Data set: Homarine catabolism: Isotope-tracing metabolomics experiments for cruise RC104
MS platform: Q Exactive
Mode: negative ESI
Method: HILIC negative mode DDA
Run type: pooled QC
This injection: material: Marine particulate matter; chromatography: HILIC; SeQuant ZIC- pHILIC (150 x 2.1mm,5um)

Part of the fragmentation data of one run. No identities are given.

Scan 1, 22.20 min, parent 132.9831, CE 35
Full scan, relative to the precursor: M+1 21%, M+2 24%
mz & Relative intensity \\
64.0180 & 9 \\
65.0133 & 26 \\
67.0289 & 10 \\
68.0323 & 5 \\
74.9925 & 86 \\
82.0398 & 15 \\
91.0289 & 38 \\
92.0241 & 10 \\
92.0323 & 9 \\
93.0001 & 29 \\
106.0398 & 36 \\
132.9832 & 999 \\

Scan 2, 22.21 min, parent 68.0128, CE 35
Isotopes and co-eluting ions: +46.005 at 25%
mz & Relative intensity \\
50.0024 & 364 \\
65.9973 & 30 \\
68.0129 & 999 \\

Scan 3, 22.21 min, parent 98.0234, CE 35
mz & Relative intensity \\
56.9213 & 14 \\
66.0085 & 39 \\
70.0286 & 36 \\
75.9264 & 19 \\
80.0129 & 29 \\
80.0242 & 41 \\
98.0235 & 999 \\

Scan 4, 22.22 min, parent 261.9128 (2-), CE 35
mz & Relative intensity \\
60.4539 & 47 \\
60.9919 & 92 \\
66.8685 & 55 \\
72.8080 & 51 \\
74.9925 & 237 \\
75.0682 & 47 \\
76.0762 & 51 \\
90.9546 & 45 \\
91.4393 & 45 \\
104.6573 & 56 \\
126.9101 & 47 \\
137.7787 & 47 \\
157.0235 & 47 \\
192.4743 & 53 \\
193.7770 & 48 \\
211.9536 & 49 \\
215.9371 & 72 \\
221.6927 & 69 \\
221.7025 & 63 \\
222.9436 & 99 \\
224.9421 & 166 \\
231.9487 & 93 \\
235.4326 & 75 \\
235.9331 & 258 \\
236.4341 & 109 \\
244.9382 & 225 \\
245.4402 & 82 \\
248.9225 & 153 \\
257.9288 & 999 \\
258.4295 & 309 \\
261.9130 & 648 \\
270.9189 & 483 \\
271.4182 & 102 \\
291.9688 & 55 \\
383.6546 & 52 \\
428.8827 & 80 \\

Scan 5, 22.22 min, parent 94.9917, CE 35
mz & Relative intensity \\
68.0129 & 34 \\
76.9688 & 949 \\
94.9917 & 999 \\

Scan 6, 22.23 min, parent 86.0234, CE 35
mz & Relative intensity \\
51.9795 & 29 \\
60.9838 & 29 \\
69.9016 & 32 \\
72.8917 & 35 \\
86.0235 & 999 \\

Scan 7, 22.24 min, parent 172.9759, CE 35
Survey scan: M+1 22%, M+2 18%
mz & Relative intensity \\
65.0132 & 91 \\
67.0289 & 36 \\
74.9925 & 509 \\
81.0445 & 35 \\
90.9701 & 112 \\
91.0289 & 50 \\
105.0446 & 37 \\
106.0398 & 45 \\
119.0237 & 90 \\
132.0555 & 137 \\
132.9832 & 999 \\
133.9840 & 39 \\
146.0350 & 144 \\
146.0712 & 43 \\
154.9588 & 289 \\
172.9760 & 837 \\

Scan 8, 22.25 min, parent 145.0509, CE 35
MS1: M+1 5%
mz & Relative intensity \\
64.0180 & 36 \\
65.0133 & 78 \\
77.0132 & 93 \\
91.0289 & 31 \\
104.0244 & 53 \\
105.0319 & 33 \\
118.0399 & 999 \\
145.0510 & 461 \\

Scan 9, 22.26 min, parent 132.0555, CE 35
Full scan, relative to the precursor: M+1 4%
mz & Relative intensity \\
50.0024 & 44 \\
64.0181 & 67 \\
65.0133 & 159 \\
67.0290 & 640 \\
74.9926 & 124 \\
77.0132 & 43 \\
81.0446 & 201 \\
91.0289 & 999 \\
105.0447 & 333 \\
132.0557 & 868 \\

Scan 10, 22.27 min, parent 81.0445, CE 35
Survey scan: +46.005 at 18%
mz & Relative intensity \\
51.0804 & 6 \\
64.0180 & 44 \\
65.0133 & 175 \\
81.0445 & 999 \\

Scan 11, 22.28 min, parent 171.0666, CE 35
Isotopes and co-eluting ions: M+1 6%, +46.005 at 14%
mz & Relative intensity \\
52.9533 & 18 \\
65.0133 & 476 \\
72.8753 & 25 \\
74.9930 & 21 \\
81.0445 & 78 \\
89.0133 & 230 \\
90.0082 & 22 \\
91.0289 & 30 \\
103.0290 & 28 \\
105.0446 & 226 \\
106.0399 & 78 \\
117.0446 & 54 \\
127.0754 & 53 \\
129.0448 & 85 \\
130.0401 & 165 \\
144.0194 & 57 \\
144.0557 & 467 \\
153.9958 & 25 \\
156.0437 & 25 \\
171.0668 & 999 \\

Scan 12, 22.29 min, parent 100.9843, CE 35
mz & Relative intensity \\
56.9946 & 414 \\
58.0285 & 950 \\
60.9919 & 270 \\
68.8896 & 127 \\
74.9927 & 999 \\

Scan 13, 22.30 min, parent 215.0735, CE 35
mz & Relative intensity \\
65.9570 & 105 \\
66.9648 & 231 \\
74.9925 & 27 \\
92.0492 & 23 \\
93.0526 & 39 \\
132.9832 & 33 \\
138.0387 & 28 \\
139.0418 & 19 \\
142.9961 & 37 \\
143.9998 & 58 \\
144.0078 & 42 \\
147.0997 & 90 \\
148.9608 & 197 \\
149.1154 & 129 \\
149.9616 & 11 \\
158.0072 & 17 \\
159.0109 & 30 \\
171.0192 & 9 \\
174.9403 & 58 \\
188.0821 & 8 \\
188.9534 & 16 \\
192.9509 & 34 \\
192.9716 & 10 \\
215.0735 & 999 \\

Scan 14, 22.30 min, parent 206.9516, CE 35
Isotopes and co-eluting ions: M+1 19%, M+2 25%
mz & Relative intensity \\
74.9925 & 12 \\
132.9832 & 72 \\
188.9407 & 6 \\
206.9518 & 999 \\

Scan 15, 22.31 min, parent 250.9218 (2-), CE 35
mz & Relative intensity \\
67.0938 & 66 \\
74.9925 & 171 \\
79.6311 & 67 \\
164.3026 & 67 \\
202.9473 & 191 \\
203.4472 & 112 \\
203.9943 & 75 \\
210.9739 & 83 \\
214.9256 & 194 \\
215.9367 & 379 \\
216.4372 & 110 \\
217.5083 & 90 \\
217.5211 & 260 \\
218.6495 & 74 \\
224.9143 & 98 \\
224.9302 & 101 \\
224.9422 & 438 \\
224.9539 & 101 \\
225.4427 & 180 \\
228.9270 & 109 \\
232.9367 & 72 \\
232.9542 & 106 \\
237.9041 & 233 \\
237.9194 & 121 \\
237.9328 & 379 \\
238.4322 & 189 \\
246.9348 & 98 \\
250.9221 & 373 \\
268.9085 & 85 \\
268.9383 & 68 \\
268.9645 & 999 \\
276.9426 & 699 \\
294.9540 & 91 \\
298.4320 & 73 \\
379.3433 & 80 \\
490.9226 & 72 \\

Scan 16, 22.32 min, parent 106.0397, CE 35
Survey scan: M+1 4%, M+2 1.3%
mz & Relative intensity \\
64.0180 & 112 \\
65.0133 & 153 \\
73.8874 & 6 \\
106.0398 & 999 \\

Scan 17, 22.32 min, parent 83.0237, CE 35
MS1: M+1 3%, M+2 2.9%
mz & Relative intensity \\
65.0133 & 20 \\
65.9973 & 7 \\
83.0238 & 999 \\

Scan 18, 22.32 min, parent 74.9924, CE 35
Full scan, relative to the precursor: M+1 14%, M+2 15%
mz & Relative intensity \\
74.9925 & 999 \\

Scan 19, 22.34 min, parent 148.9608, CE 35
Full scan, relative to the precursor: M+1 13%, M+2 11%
mz & Relative intensity \\
74.9925 & 612 \\
106.0399 & 64 \\
148.9609 & 999 \\

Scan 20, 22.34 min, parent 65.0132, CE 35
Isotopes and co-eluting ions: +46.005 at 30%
mz & Relative intensity \\
64.0055 & 21 \\
65.0133 & 999 \\

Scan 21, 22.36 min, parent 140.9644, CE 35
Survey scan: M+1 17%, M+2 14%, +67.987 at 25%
mz & Relative intensity \\
63.9612 & 40 \\
74.9926 & 999 \\

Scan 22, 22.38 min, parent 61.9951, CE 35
mz & Relative intensity \\
60.9919 & 8 \\
61.9871 & 999 \\
61.9952 & 547 \\

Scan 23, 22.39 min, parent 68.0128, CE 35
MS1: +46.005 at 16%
mz & Relative intensity \\
50.0024 & 363 \\
65.9973 & 35 \\
68.0129 & 999 \\

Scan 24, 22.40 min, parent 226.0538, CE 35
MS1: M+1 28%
mz & Relative intensity \\
57.0333 & 828 \\
74.9925 & 40 \\
92.0491 & 102 \\
141.0005 & 293 \\
156.0115 & 999 \\
172.0508 & 32 \\
199.0616 & 52 \\
212.9465 & 34 \\
221.1163 & 38 \\
221.1280 & 37 \\
226.0537 & 594 \\

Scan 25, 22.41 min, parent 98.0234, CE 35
mz & Relative intensity \\
66.0085 & 38 \\
70.0286 & 38 \\
80.0129 & 22 \\
98.0235 & 999 \\

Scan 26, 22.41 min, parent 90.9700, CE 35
mz & Relative intensity \\
50.0024 & 136 \\
59.9661 & 10 \\
61.9011 & 8 \\
64.0180 & 26 \\
73.0878 & 10 \\
74.9895 & 100 \\
90.9701 & 999 \\

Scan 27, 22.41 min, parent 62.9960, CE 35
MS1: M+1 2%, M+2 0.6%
mz & Relative intensity \\
60.9919 & 6 \\
62.9961 & 999 \\

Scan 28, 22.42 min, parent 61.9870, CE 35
mz & Relative intensity \\
60.9919 & 11 \\
61.9871 & 999 \\
61.9952 & 548 \\

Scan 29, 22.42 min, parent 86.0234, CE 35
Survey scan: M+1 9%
mz & Relative intensity \\
51.0733 & 23 \\
58.0287 & 30 \\
68.0129 & 33 \\
86.0235 & 999 \\

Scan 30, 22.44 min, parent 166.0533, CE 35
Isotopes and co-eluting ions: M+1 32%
mz & Relative intensity \\
58.0286 & 42 \\
65.0133 & 55 \\
65.9972 & 35 \\
67.0290 & 36 \\
72.9266 & 20 \\
74.9926 & 44 \\
79.9561 & 510 \\
80.9640 & 49 \\
81.0445 & 95 \\
82.0285 & 21 \\
82.0398 & 117 \\
83.0239 & 55 \\
86.0237 & 23 \\
90.0083 & 27 \\
91.0290 & 26 \\
95.0239 & 23 \\
97.0395 & 117 \\
109.0395 & 66 \\
123.0553 & 53 \\
124.0505 & 197 \\
124.0867 & 29 \\
125.0347 & 55 \\
138.0668 & 25 \\
139.0504 & 86 \\
148.0506 & 29 \\
166.0536 & 999 \\

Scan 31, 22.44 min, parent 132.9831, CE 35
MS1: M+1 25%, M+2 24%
mz & Relative intensity \\
64.0180 & 6 \\
65.0132 & 34 \\
66.0084 & 5 \\
67.0288 & 15 \\
68.0322 & 5 \\
74.9925 & 84 \\
82.0397 & 11 \\
91.0289 & 44 \\
92.0242 & 13 \\
92.0323 & 9 \\
93.0001 & 30 \\
105.0445 & 10 \\
106.0397 & 35 \\
132.9832 & 999 \\

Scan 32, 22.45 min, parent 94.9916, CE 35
mz & Relative intensity \\
68.0129 & 39 \\
76.9688 & 932 \\
94.9917 & 999 \\

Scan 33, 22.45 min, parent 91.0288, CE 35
mz & Relative intensity \\
50.0024 & 235 \\
59.9661 & 15 \\
59.9783 & 9 \\
64.0180 & 45 \\
65.0132 & 20 \\
74.9895 & 150 \\
91.0289 & 999 \\

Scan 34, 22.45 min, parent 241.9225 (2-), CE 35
mz & Relative intensity \\
51.3462 & 79 \\
52.7306 & 83 \\
60.7831 & 88 \\
65.0132 & 99 \\
69.8575 & 80 \\
69.8660 & 84 \\
72.9024 & 103 \\
73.7651 & 98 \\
74.9925 & 802 \\
76.9901 & 133 \\
87.6688 & 100 \\
175.9733 & 120 \\
191.9960 & 139 \\
201.9543 & 84 \\
202.2224 & 94 \\
202.9537 & 159 \\
203.4544 & 108 \\
206.9375 & 203 \\
215.9440 & 624 \\
216.4443 & 139 \\
219.0864 & 189 \\
219.0985 & 212 \\
219.9277 & 109 \\
224.9592 & 94 \\
228.9328 & 999 \\
228.9447 & 256 \\
229.4340 & 289 \\
237.9503 & 116 \\
241.9225 & 962 \\
250.4401 & 173 \\
250.9390 & 250 \\
251.4388 & 116 \\
267.9269 & 87 \\
271.4646 & 87 \\
330.9355 & 200 \\
333.0315 & 94 \\

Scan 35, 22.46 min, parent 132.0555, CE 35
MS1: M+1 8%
mz & Relative intensity \\
64.0179 & 51 \\
65.0133 & 171 \\
67.0289 & 671 \\
74.9925 & 124 \\
77.0132 & 52 \\
81.0445 & 186 \\
90.0337 & 37 \\
91.0289 & 999 \\
92.9998 & 43 \\
105.0445 & 294 \\
132.0556 & 876 \\

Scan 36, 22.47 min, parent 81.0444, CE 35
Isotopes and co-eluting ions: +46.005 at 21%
mz & Relative intensity \\
64.0180 & 46 \\
65.0133 & 176 \\
81.0445 & 999 \\

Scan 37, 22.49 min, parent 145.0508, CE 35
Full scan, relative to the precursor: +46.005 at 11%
mz & Relative intensity \\
64.0179 & 53 \\
65.0132 & 91 \\
77.0131 & 94 \\
101.0597 & 33 \\
118.0398 & 999 \\
145.0509 & 505 \\

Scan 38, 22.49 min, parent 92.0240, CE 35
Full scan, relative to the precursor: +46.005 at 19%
mz & Relative intensity \\
50.0024 & 70 \\
65.0133 & 999 \\
92.0241 & 623 \\

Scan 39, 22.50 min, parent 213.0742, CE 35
mz & Relative intensity \\
63.9612 & 95 \\
64.9690 & 200 \\
65.9684 & 14 \\
66.9647 & 9 \\
92.0493 & 29 \\
93.0526 & 33 \\
136.0426 & 29 \\
137.0462 & 18 \\
141.0005 & 36 \\
142.0041 & 45 \\
146.0963 & 10 \\
147.0998 & 71 \\
148.1122 & 14 \\
149.1154 & 114 \\
156.0114 & 15 \\
157.0152 & 20 \\
213.0778 & 999 \\

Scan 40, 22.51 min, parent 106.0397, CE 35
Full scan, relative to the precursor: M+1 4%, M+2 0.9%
mz & Relative intensity \\
64.0180 & 106 \\
65.0133 & 154 \\
79.0289 & 9 \\
106.0399 & 999 \\
